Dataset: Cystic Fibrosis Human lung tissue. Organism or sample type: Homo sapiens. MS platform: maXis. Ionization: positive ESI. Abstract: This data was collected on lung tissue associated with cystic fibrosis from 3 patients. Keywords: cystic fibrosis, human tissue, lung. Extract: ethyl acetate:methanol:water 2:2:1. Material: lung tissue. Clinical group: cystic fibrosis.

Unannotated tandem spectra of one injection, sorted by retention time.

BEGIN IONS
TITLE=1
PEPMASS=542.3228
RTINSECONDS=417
184.0721 7
270.1846 16
271.1961 5
272.2010 100
273.2049 16
END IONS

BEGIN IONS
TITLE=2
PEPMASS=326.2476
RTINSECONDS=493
159.0630 15
160.0770 5
172.0757 38
173.0820 7
184.0815 10
185.0809 11
324.2354 15
326.2473 100
END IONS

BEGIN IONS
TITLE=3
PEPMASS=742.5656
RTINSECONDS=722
125.0020 6
184.0721 100
185.0826 6
740.5472 8
742.5641 15
END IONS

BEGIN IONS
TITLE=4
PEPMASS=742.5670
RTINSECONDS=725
184.0723 100
313.2697 5
598.4841 6
599.5049 7
605.5472 5
738.5020 5
742.5734 16
END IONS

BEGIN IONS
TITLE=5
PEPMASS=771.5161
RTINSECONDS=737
184.0736 100
185.0773 8
337.2713 11
338.2825 6
339.2863 6
433.2370 5
599.5024 6
769.4816 9
END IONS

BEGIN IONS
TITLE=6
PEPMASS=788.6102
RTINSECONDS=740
109.0991 4
125.0002 6
133.1016 4
161.1300 7
184.0724 100
185.0737 10
203.1819 3
227.1761 4
239.2336 8
269.2260 5
313.2710 14
314.2710 5
335.2605 5
337.2738 13
338.2788 6
339.2875 17
599.5011 52
600.4991 20
601.5045 10
605.5530 9
771.4942 4
786.5942 15
788.6038 18
END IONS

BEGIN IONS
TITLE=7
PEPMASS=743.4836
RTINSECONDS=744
184.0726 100
185.0765 7
195.0038 14
549.4853 4
550.4827 9
551.4925 4
552.5013 4
743.4808 24
END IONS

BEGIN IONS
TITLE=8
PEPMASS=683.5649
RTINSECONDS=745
184.0703 9
264.2685 5
383.1441 4
439.2027 39
440.2066 16
441.2166 4
495.2671 100
496.2698 52
497.2694 12
551.3292 26
552.3282 15
553.3279 6
607.3870 7
608.3926 9
609.4073 4
663.4507 96
664.4550 85
665.4592 23
666.4536 6
680.5112 8
END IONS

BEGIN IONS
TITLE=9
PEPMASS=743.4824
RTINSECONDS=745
124.9981 6
184.0726 100
185.0722 4
195.0030 22
550.4916 9
551.5009 6
743.4870 18
END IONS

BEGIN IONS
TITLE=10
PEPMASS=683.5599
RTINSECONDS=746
184.0745 6
185.0763 6
327.0769 6
383.1398 11
384.1392 6
439.2037 35
440.2016 9
441.2213 7
495.2673 100
496.2666 33
497.2693 8
551.3273 35
552.3322 28
553.3239 7
607.3854 19
608.3946 7
609.4021 6
663.4510 95
664.4542 58
664.5369 6
665.4543 15
666.4521 9
679.4828 5
680.4965 5
END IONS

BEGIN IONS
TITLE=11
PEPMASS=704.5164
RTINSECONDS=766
124.9988 3
184.0724 100
185.0748 7
704.5166 31
END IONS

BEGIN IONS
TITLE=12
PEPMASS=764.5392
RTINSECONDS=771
121.0975 6
184.0732 24
263.2484 5
311.2606 5
313.2754 26
339.2891 48
340.2944 9
575.5025 100
576.5060 40
577.5090 12
END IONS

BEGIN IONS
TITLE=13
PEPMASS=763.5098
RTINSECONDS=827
109.0988 6
124.9986 5
135.1173 8
165.1658 5
184.0719 7
239.2348 4
265.2538 7
313.2677 4
314.2801 3
339.2828 6
575.4949 12
576.5037 4
577.5205 100
578.5250 30
621.4628 5
END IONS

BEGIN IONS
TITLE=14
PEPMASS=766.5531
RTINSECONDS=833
119.0896 3
121.1014 5
135.1197 4
164.0101 5
184.0720 4
195.0036 6
198.9729 4
237.2219 4
247.2439 7
265.2517 10
339.2892 8
340.2932 4
575.5150 5
576.5214 5
577.5187 100
578.5240 56
579.5273 7
625.5201 9
626.5233 7
627.5308 3
762.4970 7
763.5153 5
764.4829 8
766.5460 7
END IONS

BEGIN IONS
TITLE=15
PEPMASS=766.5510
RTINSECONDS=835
109.1000 10
121.1006 5
151.1448 4
184.0767 4
195.0073 4
239.2366 5
265.2492 5
313.2729 5
314.2837 5
330.2847 5
339.2901 7
341.3147 5
575.5079 8
576.5117 4
577.5204 100
578.5253 51
579.5269 11
580.5219 5
625.5197 19
626.5213 7
762.4875 7
762.5899 4
763.5123 6
764.5350 7
END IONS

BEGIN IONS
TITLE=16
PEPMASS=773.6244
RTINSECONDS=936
125.0002 9
146.9834 6
184.0742 100
185.0755 7
390.2735 5
769.5571 5
770.5353 6
771.5004 6
773.6292 14
END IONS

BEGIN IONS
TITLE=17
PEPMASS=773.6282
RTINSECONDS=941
184.0749 100
186.0743 5
769.5626 6
770.5579 6
771.5092 9
773.6386 8
END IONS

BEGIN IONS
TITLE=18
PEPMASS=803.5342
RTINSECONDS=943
125.0024 5
146.9809 6
184.0740 100
185.0757 8
745.4733 5
800.6496 4
803.5383 5
END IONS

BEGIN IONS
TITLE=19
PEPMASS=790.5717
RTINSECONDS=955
184.0741 100
185.0802 5
603.5396 10
604.5452 4
605.5532 9
606.5666 7
788.6163 13
END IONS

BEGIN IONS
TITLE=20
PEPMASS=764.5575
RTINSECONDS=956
111.1147 4
124.9995 7
146.9824 5
184.0737 100
185.0751 9
313.2807 4
576.4988 4
577.5229 17
578.5187 4
625.5161 10
626.5214 4
760.5760 6
761.5969 6
762.5455 4
764.5578 25
END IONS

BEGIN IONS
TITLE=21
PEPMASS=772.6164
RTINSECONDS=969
120.9639 5
184.0730 100
185.0777 6
387.2773 8
729.4686 4
769.5004 4
769.5840 5
770.5702 24
772.6130 19
END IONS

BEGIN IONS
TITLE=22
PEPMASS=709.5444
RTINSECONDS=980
125.0013 4
184.0736 100
185.0766 14
186.0807 3
706.5364 36
707.5412 25
END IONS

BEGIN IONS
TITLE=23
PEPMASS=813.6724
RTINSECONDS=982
125.0010 6
184.0736 100
185.0762 14
186.0796 6
207.9963 3
627.5326 5
809.5884 34
810.5892 21
811.5946 12
811.6628 8
813.6698 5
END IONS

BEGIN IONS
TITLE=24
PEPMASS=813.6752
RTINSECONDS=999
124.9997 6
184.0734 100
185.0770 10
186.0786 9
809.5844 31
810.5919 22
811.5934 11
811.6649 16
813.6783 3
END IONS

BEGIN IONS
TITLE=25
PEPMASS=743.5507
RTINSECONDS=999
124.9985 8
146.9852 8
184.0728 100
185.0782 12
732.5455 9
END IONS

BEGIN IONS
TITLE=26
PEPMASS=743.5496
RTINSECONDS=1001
125.0002 5
146.9822 8
184.0728 100
185.0784 6
601.5264 11
741.5555 5
743.5574 8
END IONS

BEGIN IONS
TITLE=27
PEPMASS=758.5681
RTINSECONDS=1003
124.9999 3
137.1294 3
146.9804 6
184.0737 100
185.0752 9
754.5270 12
755.5389 12
756.5471 9
758.5665 44
END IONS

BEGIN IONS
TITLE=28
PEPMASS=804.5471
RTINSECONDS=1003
124.9999 3
146.9835 3
184.0728 100
185.0790 3
599.4896 3
621.4878 2
782.5915 3
802.6613 2
804.5445 19
END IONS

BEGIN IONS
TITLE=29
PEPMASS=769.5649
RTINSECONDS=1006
146.9817 6
184.0732 100
577.5134 9
627.5249 10
732.5408 6
756.5330 6
766.5633 7
767.5751 6
769.5709 8
END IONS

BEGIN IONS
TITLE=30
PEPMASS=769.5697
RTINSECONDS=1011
146.9810 7
184.0736 100
185.0793 7
577.5178 7
578.5160 11
627.5222 12
628.5284 8
732.5611 9
754.5293 7
755.5195 7
END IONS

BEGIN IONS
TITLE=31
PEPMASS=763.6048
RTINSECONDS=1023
98.9818 2
125.0016 5
166.0633 3
184.0740 100
185.0775 18
186.0776 9
577.5090 3
758.5748 2
759.5717 28
760.5765 22
761.5762 11
763.6043 3
END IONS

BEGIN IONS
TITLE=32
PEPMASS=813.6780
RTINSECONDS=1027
125.0000 6
146.9823 10
155.0074 5
184.0740 100
185.0774 8
341.3010 11
374.2703 5
606.5629 6
627.5281 12
628.5386 9
758.5622 13
809.5873 5
810.5932 13
811.5907 8
811.6704 6
END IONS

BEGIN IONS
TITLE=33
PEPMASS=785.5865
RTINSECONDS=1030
146.9803 6
184.0733 100
185.0757 5
186.0800 3
496.3442 2
576.5232 3
780.5621 3
781.5462 6
782.5698 25
783.5695 21
END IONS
